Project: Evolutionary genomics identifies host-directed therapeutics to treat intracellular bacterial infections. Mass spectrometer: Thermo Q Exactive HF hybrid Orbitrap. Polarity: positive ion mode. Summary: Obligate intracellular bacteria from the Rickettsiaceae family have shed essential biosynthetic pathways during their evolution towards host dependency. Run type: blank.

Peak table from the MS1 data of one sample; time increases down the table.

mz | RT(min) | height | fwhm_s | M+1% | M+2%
354.2487 | 0.50 | 1.8e5 | 5 | - | -
499.2145 | 0.50 | 1.5e5 | 6 | - | -
498.2907 | 0.50 | 1.4e5 | 4 | - | -
462.2334 | 0.51 | 3.8e5 | 5 | - | -
349.2032 | 0.51 | 3.6e5 | 6 | - | -
424.2355 | 0.51 | 3.3e5 | 3 | - | -
410.2748 | 0.51 | 3.2e5 | 7 | - | -
472.2905 | 0.51 | 3.1e5 | 9 | - | -
434.2921 | 0.51 | 2.8e5 | 3 | - | -
429.1906 | 0.51 | 2.8e5 | 2 | - | -
376.2692 | 0.51 | 2.6e5 | 9 | - | -
564.3014 | 0.51 | 2.6e5 | 7 | - | -
538.2858 | 0.51 | 2.5e5 | 5 | - | -
526.3215 | 0.51 | 2.5e5 | 4 | - | -
496.3112 | 0.51 | 2.4e5 | 7 | - | -
545.2568 | 0.51 | 2.1e5 | 6 | - | -
428.3008 | 0.51 | 2.0e5 | 9 | - | -
554.3171 | 0.51 | 1.9e5 | 4 | - | -
429.2099 | 0.51 | 1.7e5 | 6 | - | -
467.3036 | 0.51 | 1.6e5 | 8 | - | -
546.3638 | 0.51 | 1.4e5 | 3 | - | -
324.2379 | 0.51 | 4.0e5 | 2 | - | -
476.2494 | 0.51 | 3.9e5 | 6 | - | -
485.2360 | 0.51 | 3.9e5 | 5 | - | -
390.2847 | 0.51 | 3.9e5 | 5 | - | -
337.1620 | 0.51 | 3.8e5 | 6 | - | -
461.2360 | 0.51 | 3.8e5 | 5 | - | -
571.2727 | 0.51 | 3.4e5 | 5 | - | -
413.2151 | 0.51 | 3.4e5 | 6 | - | -
386.2168 | 0.51 | 3.2e5 | 5 | - | -
467.2253 | 0.51 | 3.2e5 | 9 | - | -
534.2908 | 0.51 | 3.1e5 | 6 | - | -
404.3005 | 0.51 | 3.1e5 | 5 | - | -
487.2146 | 0.51 | 3.1e5 | 4 | - | -
533.2570 | 0.51 | 3.0e5 | 4 | - | -
496.2754 | 0.51 | 2.6e5 | 5 | - | -
297.1687 | 0.51 | 2.5e5 | 6 | - | -
534.3640 | 0.51 | 2.4e5 | 8 | - | -
525.2305 | 0.51 | 2.4e5 | 7 | - | -
531.2775 | 0.51 | 2.3e5 | 5 | - | -
540.3014 | 0.51 | 2.0e5 | 4 | - | -
591.2985 | 0.51 | 2.0e5 | 4 | - | -
486.2710 | 0.51 | 1.9e5 | 7 | - | -
336.2379 | 0.51 | 1.8e5 | 4 | - | -
501.2306 | 0.51 | 1.7e5 | 6 | - | -
330.2274 | 0.51 | 1.7e5 | 5 | - | -
538.3584 | 0.51 | 1.6e5 | 4 | - | -
488.2855 | 0.52 | 4.2e5 | 9 | - | -
458.3112 | 0.52 | 4.2e5 | 9 | - | -
316.2116 | 0.52 | 3.9e5 | 5 | - | -
473.2361 | 0.52 | 3.8e5 | 6 | - | -
510.2914 | 0.52 | 3.8e5 | 6 | - | -
536.3069 | 0.52 | 3.8e5 | 7 | 47 | -
518.2959 | 0.52 | 3.5e5 | 8 | 50 | -
536.3433 | 0.52 | 3.5e5 | 7 | - | -
458.2745 | 0.52 | 3.5e5 | 10 | - | -
416.3003 | 0.52 | 3.4e5 | 7 | - | -
495.2201 | 0.52 | 3.4e5 | 6 | - | -
475.2148 | 0.52 | 3.3e5 | 5 | - | -
365.1570 | 0.52 | 3.3e5 | 6 | - | -
575.3037 | 0.52 | 3.2e5 | 5 | - | -
327.1784 | 0.52 | 3.1e5 | 7 | - | -
372.2381 | 0.52 | 3.1e5 | 7 | - | -
483.2200 | 0.52 | 3.1e5 | 6 | - | -
311.1847 | 0.52 | 3.0e5 | 5 | - | -
515.2830 | 0.52 | 3.0e5 | 4 | - | -
321.1674 | 0.52 | 2.9e5 | 2 | - | -
359.2058 | 0.52 | 2.8e5 | 7 | - | -
451.1940 | 0.52 | 2.8e5 | 6 | - | -
532.3482 | 0.52 | 2.8e5 | 12 | - | -
455.1884 | 0.52 | 2.7e5 | 6 | - | -
445.2412 | 0.52 | 2.7e5 | 5 | - | -
339.1789 | 0.52 | 2.6e5 | 9 | - | -
414.2850 | 0.52 | 2.6e5 | 9 | - | -
472.2543 | 0.52 | 2.6e5 | 4 | - | -
368.2643 | 0.52 | 2.6e5 | 2 | - | -
519.2778 | 0.52 | 2.6e5 | 2 | - | -
329.1944 | 0.52 | 2.6e5 | 6 | - | -
580.3324 | 0.52 | 2.5e5 | 8 | - | -
405.2281 | 0.52 | 2.5e5 | 12 | - | -
355.2105 | 0.52 | 2.4e5 | 7 | - | -
516.2813 | 0.52 | 2.4e5 | 6 | - | -
458.2397 | 0.52 | 2.3e5 | 5 | - | -
531.2412 | 0.52 | 2.3e5 | 3 | - | -
540.3378 | 0.52 | 2.2e5 | 5 | - | -
442.2800 | 0.52 | 2.1e5 | 9 | - | -
568.3324 | 0.52 | 2.1e5 | 5 | - | -
576.3380 | 0.52 | 2.1e5 | 7 | - | -
613.3197 | 0.52 | 2.1e5 | 9 | - | -
403.2310 | 0.52 | 2.1e5 | 5 | - | -
592.3329 | 0.52 | 2.0e5 | 6 | - | -
510.3273 | 0.52 | 2.0e5 | 8 | - | -
481.2038 | 0.52 | 2.0e5 | 4 | - | -
557.2570 | 0.52 | 1.9e5 | 3 | - | -
456.2959 | 0.52 | 1.9e5 | 10 | - | -
569.2566 | 0.52 | 1.9e5 | 5 | - | -
546.2910 | 0.52 | 1.9e5 | 7 | - | -
343.2108 | 0.52 | 1.8e5 | 7 | - | -
532.2760 | 0.52 | 1.8e5 | 4 | - | -
500.2864 | 0.52 | 1.7e5 | 7 | - | -
251.1642 | 0.52 | 1.7e5 | 3 | - | -
399.2373 | 0.52 | 1.7e5 | 7 | - | -
461.3300 | 0.52 | 1.7e5 | 3 | - | -
295.1899 | 0.52 | 1.7e5 | 7 | - | -
503.3021 | 0.52 | 1.7e5 | 9 | - | -
589.2828 | 0.52 | 1.6e5 | 4 | - | -
475.1945 | 0.52 | 1.6e5 | 3 | - | -
437.1781 | 0.52 | 1.4e5 | 8 | - | -
511.2511 | 0.53 | 4.2e5 | 8 | - | -
385.2208 | 0.53 | 4.2e5 | 7 | - | -
401.2153 | 0.53 | 4.2e5 | 7 | - | -
395.2044 | 0.53 | 4.1e5 | 6 | - | -
555.2779 | 0.53 | 3.7e5 | 9 | - | -
527.2458 | 0.53 | 3.7e5 | 5 | - | -
480.3166 | 0.53 | 3.4e5 | 7 | - | -
325.2007 | 0.53 | 3.4e5 | 4 | - | -
469.2415 | 0.53 | 3.4e5 | 7 | - | -
413.1953 | 0.53 | 3.3e5 | 2 | - | -
538.3224 | 0.53 | 3.3e5 | 6 | - | -
509.2360 | 0.53 | 3.3e5 | 5 | - | -
497.2722 | 0.53 | 3.1e5 | 10 | - | -
552.3382 | 0.53 | 3.1e5 | 4 | - | -
553.2620 | 0.53 | 3.0e5 | 8 | - | -
301.7905 | 0.53 | 3.0e5 | 4 | - | -
400.2330 | 0.53 | 2.8e5 | 7 | - | -
421.2200 | 0.53 | 2.7e5 | 9 | - | -
299.1850 | 0.53 | 2.6e5 | 2 | - | -
559.3088 | 0.53 | 2.6e5 | 6 | - | -
323.1842 | 0.53 | 2.5e5 | 7 | - | -
525.2676 | 0.53 | 2.4e5 | 7 | - | -
524.3431 | 0.53 | 2.4e5 | 7 | - | -
428.2645 | 0.53 | 2.3e5 | 4 | - | -
571.3092 | 0.53 | 2.3e5 | 7 | - | -
465.2094 | 0.53 | 2.3e5 | 6 | - | -
543.2778 | 0.53 | 2.2e5 | 2 | - | -
594.3485 | 0.53 | 2.1e5 | 5 | - | -
562.3594 | 0.53 | 2.1e5 | 10 | - | -
428.2324 | 0.53 | 2.0e5 | 10 | - | -
527.2833 | 0.53 | 2.0e5 | 3 | - | -
373.1850 | 0.53 | 2.0e5 | 6 | - | -
421.1834 | 0.53 | 2.0e5 | 6 | - | -
490.2824 | 0.53 | 1.9e5 | 3 | - | -
285.1693 | 0.53 | 1.9e5 | 4 | - | -
413.1572 | 0.53 | 1.9e5 | 2 | - | -
400.3056 | 0.53 | 1.8e5 | 2 | - | -
237.1485 | 0.53 | 1.6e5 | 3 | - | -
566.3537 | 0.53 | 1.5e5 | 7 | - | -
371.2048 | 0.54 | 3.8e5 | 7 | - | -
351.1781 | 0.54 | 3.1e5 | 6 | - | -
393.1884 | 0.54 | 3.0e5 | 4 | - | -
453.2474 | 0.54 | 2.9e5 | 4 | - | -
578.3173 | 0.54 | 2.9e5 | 6 | - | -
560.3069 | 0.54 | 2.8e5 | 6 | - | -
444.3320 | 0.54 | 2.7e5 | 5 | - | -
397.2220 | 0.54 | 2.6e5 | 6 | - | -
548.3432 | 0.54 | 2.6e5 | 12 | - | -
546.3273 | 0.54 | 2.5e5 | 10 | - | -
569.2933 | 0.54 | 2.4e5 | 6 | - | -
566.3172 | 0.54 | 2.3e5 | 6 | - | -
552.3014 | 0.54 | 1.9e5 | 6 | - | -
435.1990 | 0.54 | 1.9e5 | 6 | - | -
550.3588 | 0.54 | 1.9e5 | 9 | - | -
474.2877 | 0.54 | 1.9e5 | 8 | - | -
590.3539 | 0.54 | 1.7e5 | 6 | - | -
539.2460 | 0.54 | 1.6e5 | 7 | - | -
481.2216 | 0.54 | 4.0e5 | 3 | - | -
430.3162 | 0.54 | 3.5e5 | 10 | - | -
532.3114 | 0.54 | 3.5e5 | 8 | 39 | -
557.2934 | 0.54 | 3.4e5 | 9 | 46 | -
522.3275 | 0.54 | 3.2e5 | 9 | - | -
353.1940 | 0.54 | 3.2e5 | 6 | - | -
585.2878 | 0.54 | 3.1e5 | 4 | - | -
486.3065 | 0.54 | 3.0e5 | 8 | - | -
472.3271 | 0.54 | 2.9e5 | 12 | - | -
414.2487 | 0.54 | 2.8e5 | 9 | - | -
481.2786 | 0.54 | 2.6e5 | 13 | - | -
415.2322 | 0.54 | 2.5e5 | 7 | - | -
493.2411 | 0.54 | 2.4e5 | 7 | - | -
415.2667 | 0.54 | 2.3e5 | 2 | - | -
567.2776 | 0.54 | 2.3e5 | 7 | - | -
541.2622 | 0.54 | 2.2e5 | 7 | - | -
477.3251 | 0.54 | 2.2e5 | 7 | - | -
530.2965 | 0.54 | 2.1e5 | 10 | - | -
461.2737 | 0.54 | 2.0e5 | 6 | - | -
459.2568 | 0.54 | 1.9e5 | 7 | - | -
498.2384 | 0.54 | 1.7e5 | 6 | - | -
309.2054 | 0.54 | 1.6e5 | 7 | - | -
506.3688 | 0.54 | 1.5e5 | 8 | - | -
457.1843 | 0.54 | 1.3e5 | 4 | - | -
468.2273 | 0.54 | 1.3e5 | 3 | - | -
481.2411 | 0.55 | 3.9e5 | 12 | - | -
365.1936 | 0.55 | 3.7e5 | 7 | - | -
225.1961 | 0.55 | 3.6e5 | 2 | - | -
495.2564 | 0.55 | 3.5e5 | 10 | - | -
562.3219 | 0.55 | 3.4e5 | 7 | - | -
550.3223 | 0.55 | 3.3e5 | 9 | - | -
465.2465 | 0.55 | 2.8e5 | 15 | - | -
344.2428 | 0.55 | 2.7e5 | 7 | - | -
400.2692 | 0.55 | 2.5e5 | 11 | - | -
522.3635 | 0.55 | 2.5e5 | 9 | - | -
